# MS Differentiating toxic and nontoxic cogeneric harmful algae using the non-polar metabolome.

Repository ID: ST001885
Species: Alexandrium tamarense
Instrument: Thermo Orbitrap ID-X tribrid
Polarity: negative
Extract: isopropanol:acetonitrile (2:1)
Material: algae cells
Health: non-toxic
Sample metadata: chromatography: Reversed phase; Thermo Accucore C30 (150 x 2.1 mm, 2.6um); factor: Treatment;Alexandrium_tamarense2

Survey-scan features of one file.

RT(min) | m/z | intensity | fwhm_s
3.97 | 786.529 | 1.8e5 | 4
3.97 | 1567.093 | 1.5e5 | 3
3.97 | 705.531 | 1.3e5 | 9
3.98 | 970.509 | 3.8e5 | 6
3.98 | 745.541 | 3.1e5 | 4
3.98 | 771.518 | 2.9e5 | 2
3.98 | 1107.318 | 2.1e5 | 4
3.98 | 635.537 | 1.7e5 | 4
3.98 | 750.552 | 1.7e5 | 4
3.98 | 731.317 | 1.2e5 | 4
3.98 | 679.526 | 1.2e5 | 8
3.99 | 583.414 | 6.7e5 | 4
3.99 | 712.492 | 3.9e5 | 4
3.99 | 685.311 | 3.5e5 | 4
3.99 | 1066.917 | 3.2e5 | 4
3.99 | 864.546 | 2.2e5 | 4
3.99 | 565.520 | 1.8e5 | 10
3.99 | 700.516 | 1.8e5 | 4
3.99 | 883.848 | 1.7e5 | 2
3.99 | 159.975 | 1.6e5 | 4
3.99 | 682.477 | 1.5e5 | 4
4.00 | 459.409 | 6.4e5 | 4
4.00 | 383.353 | 4.1e5 | 4
4.00 | 501.396 | 3.8e5 | 4
4.00 | 1105.914 | 2.7e5 | 3
4.00 | 981.488 | 2.1e5 | 3
4.00 | 807.793 | 1.9e5 | 4
4.00 | 537.426 | 1.8e5 | 3
4.00 | 1409.958 | 1.6e5 | 4
4.00 | 1079.898 | 1.5e5 | 4
4.01 | 835.569 | 7.3e5 | 6
4.01 | 717.495 | 4.8e5 | 5
4.01 | 790.561 | 4.4e5 | 4
4.01 | 1054.917 | 3.1e5 | 3
4.01 | 912.582 | 3.0e5 | 4
4.01 | 724.484 | 2.1e5 | 4
4.01 | 715.500 | 2.0e5 | 4
4.01 | 825.540 | 1.7e5 | 5
4.01 | 655.458 | 1.7e5 | 4
4.01 | 693.604 | 1.7e5 | 11
4.02 | 699.465 | 7.3e5 | 4
4.02 | 648.453 | 6.3e5 | 4
4.02 | 655.515 | 4.8e5 | 4
4.02 | 637.577 | 2.8e5 | 5
4.02 | 681.473 | 2.6e5 | 4
4.02 | 293.176 | 2.5e5 | 11
4.02 | 700.492 | 2.1e5 | 4
4.02 | 911.482 | 2.0e5 | 4
4.02 | 698.468 | 1.3e5 | 3
4.02 | 551.542 | 1.2e5 | 15
4.03 | 889.578 | 2.6e5 | 3
4.03 | 677.609 | 1.8e5 | 7
4.03 | 173.436 | 1.8e5 | 9
4.04 | 816.576 | 7.4e5 | 4
4.04 | 741.516 | 5.2e5 | 6
4.04 | 1080.933 | 3.9e5 | 3
4.04 | 668.493 | 3.7e5 | 4
4.04 | 705.542 | 2.3e5 | 3
4.04 | 621.581 | 1.9e5 | 3
4.04 | 711.327 | 1.6e5 | 6
4.04 | 1003.583 | 1.3e5 | 3
4.05 | 1025.254 | 2.6e5 | 4
4.05 | 970.527 | 2.0e5 | 3
4.06 | 1684.113 | 1.9e5 | 3
4.06 | 1451.017 | 1.6e5 | 3
4.06 | 1616.113 | 1.7e5 | 3
4.07 | 797.516 | 5.9e5 | 4
4.07 | 893.440 | 1.4e5 | 3
4.08 | 798.573 | 3.6e5 | 4
4.08 | 804.599 | 3.2e5 | 4
4.08 | 521.459 | 2.4e5 | 6
4.08 | 1610.018 | 2.1e5 | 4
4.08 | 1155.930 | 2.0e5 | 3
4.09 | 1593.111 | 5.9e5 | 4
4.09 | 619.567 | 3.7e5 | 9
4.09 | 925.620 | 2.2e5 | 5
4.09 | 882.559 | 2.2e5 | 3
4.10 | 1531.087 | 3.5e5 | 4
4.10 | 873.537 | 3.4e5 | 4
4.10 | 1480.007 | 1.6e5 | 4
4.10 | 1048.505 | 1.4e5 | 4
4.10 | 653.500 | 1.3e5 | 7
4.10 | 901.621 | 1.2e5 | 4
4.11 | 197.808 | 5.3e5 | 6
4.11 | 495.454 | 4.9e5 | 4
4.11 | 199.805 | 2.7e5 | 7
4.11 | 971.503 | 2.7e5 | 5
4.11 | 649.484 | 2.3e5 | 3
4.11 | 663.593 | 2.3e5 | 21
4.11 | 661.468 | 2.1e5 | 4
4.11 | 1009.592 | 1.4e5 | 4
4.11 | 995.632 | 1.3e5 | 4
4.12 | 714.531 | 8.0e5 | 4
4.12 | 675.484 | 7.6e5 | 11
4.12 | 345.104 | 2.3e5 | 19
4.12 | 745.526 | 2.0e5 | 6
4.12 | 465.432 | 1.7e5 | 9
4.12 | 707.489 | 1.7e5 | 6
4.12 | 551.470 | 1.7e5 | 4
4.12 | 637.541 | 1.2e5 | 13
